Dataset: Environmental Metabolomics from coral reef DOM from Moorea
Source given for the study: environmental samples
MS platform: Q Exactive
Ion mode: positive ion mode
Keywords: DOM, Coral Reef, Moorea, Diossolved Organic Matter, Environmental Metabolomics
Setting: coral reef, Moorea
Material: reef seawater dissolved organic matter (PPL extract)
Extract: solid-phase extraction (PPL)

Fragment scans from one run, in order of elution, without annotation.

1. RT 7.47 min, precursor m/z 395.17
87.0442 [43], 101.0599 [33], 107.0855 [21], 119.0704 [24], 155.0710 [39], 157.1015 [23], 171.1171 [23], 215.1079 [25], 229.1227 [25], 257.1162 [27], 271.1342 [21], 299.1287 [27], 299.1652 [21], 317.1767 [20], 345.1717 [24], 363.1418 [27], 377.1561 [26], 395.1695 [100]

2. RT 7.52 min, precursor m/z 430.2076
215.1067 [40], 243.1013 [52], 261.1141 [37], 275.1280 [54], 285.1125 [39], 289.1068 [42], 303.1228 [65], 303.1594 [47], 317.1389 [38], 321.1335 [54], 331.1172 [37], 335.1490 [61], 349.1281 [53], 353.1609 [40], 363.1405 [66], 363.1848 [41], 381.1548 [100], 395.1665 [58]

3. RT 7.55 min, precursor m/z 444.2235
219.1015 [42], 243.1014 [39], 257.1176 [38], 271.1332 [45], 275.1276 [49], 289.1431 [48], 303.1225 [41], 317.1012 [39], 317.1387 [100], 331.1552 [48], 335.1118 [51], 335.1498 [48], 349.1268 [49], 349.1664 [70], 377.1612 [92], 395.1324 [55], 395.1750 [77], 409.1911 [59]

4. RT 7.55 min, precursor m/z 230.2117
81.0701 [29], 83.0857 [36], 95.0856 [40], 97.0649 [20], 97.1013 [45], 107.0856 [26], 109.1013 [15], 111.0805 [18], 111.1169 [15], 121.1013 [47], 125.0962 [18], 135.1169 [33], 139.1119 [18], 177.1640 [100], 195.1745 [61], 198.1490 [23], 212.2010 [32], 230.2117 [17]

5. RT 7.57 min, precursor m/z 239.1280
83.0493 [6], 105.0336 [100], 107.0857 [4], 117.0912 [4], 119.0855 [5], 123.0805 [4], 133.1013 [5], 149.0600 [4], 151.1123 [5], 161.0961 [7], 163.0755 [97], 163.1119 [5], 179.1069 [16], 193.1228 [5], 197.1173 [12], 207.1019 [8], 221.1178 [6], 239.1275 [18]

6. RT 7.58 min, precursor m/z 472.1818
113.0236 [9], 149.0236 [22], 157.0499 [55], 163.0392 [30], 193.0499 [34], 207.0655 [98], 255.0861 [7], 281.1020 [100], 285.1124 [8], 299.1281 [8], 317.1390 [7], 345.1335 [10], 363.1437 [7], 377.1610 [10], 393.1184 [71], 405.1487 [8], 423.1664 [12], 437.1799 [9]

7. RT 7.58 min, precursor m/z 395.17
107.0856 [22], 157.1012 [23], 215.1060 [26], 229.1225 [28], 243.1391 [24], 257.1175 [30], 285.1126 [25], 299.1278 [23], 299.1642 [31], 303.1232 [25], 303.1590 [23], 317.1381 [35], 317.1753 [24], 345.1335 [22], 359.1847 [24], 363.1444 [34], 377.1989 [25], 395.1687 [100]

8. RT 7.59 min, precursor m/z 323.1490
109.0648 [29], 159.1172 [26], 161.0963 [27], 175.1120 [33], 185.0959 [29], 189.0912 [26], 203.1066 [33], 217.1225 [41], 231.1022 [42], 245.1175 [42], 245.1540 [28], 263.1281 [32], 265.1440 [26], 273.1125 [26], 291.1225 [40], 305.1388 [31], 305.1716 [34], 323.1481 [100]

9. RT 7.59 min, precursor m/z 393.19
109.0651 [24], 121.1013 [26], 159.1173 [25], 171.1169 [26], 185.0962 [26], 227.1072 [27], 241.1223 [31], 255.1376 [37], 269.1527 [27], 283.1323 [30], 297.1488 [28], 301.1435 [26], 315.1588 [43], 343.1528 [32], 361.1264 [25], 361.1667 [25], 375.1815 [41], 393.1905 [100]

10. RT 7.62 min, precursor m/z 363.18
119.0853 [33], 171.1169 [31], 183.1166 [34], 199.1117 [32], 211.1119 [37], 215.1064 [39], 225.1277 [43], 243.1375 [43], 257.1543 [34], 267.1389 [32], 271.1329 [31], 285.1488 [48], 299.1643 [43], 303.1602 [31], 317.1757 [31], 331.1519 [33], 345.1700 [56], 363.1804 [100]

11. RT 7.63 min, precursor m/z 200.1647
79.0544 [8], 81.0700 [99], 83.0856 [6], 85.0648 [49], 91.0542 [11], 95.0855 [100], 97.0647 [8], 99.0803 [10], 105.0698 [15], 107.0855 [7], 119.0855 [16], 121.1011 [14], 123.1167 [17], 137.1324 [10], 147.1168 [61], 165.1274 [43], 183.1379 [22], 200.1644 [9]

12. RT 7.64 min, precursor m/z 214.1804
79.0544 [7], 81.0701 [44], 91.0543 [13], 93.0699 [6], 95.0855 [16], 97.0648 [6], 99.0805 [4], 105.0699 [18], 107.0856 [6], 119.0856 [18], 121.1012 [13], 123.1168 [11], 147.1169 [35], 164.1435 [8], 165.1275 [15], 182.1541 [25], 197.1537 [16], 214.1803 [100]
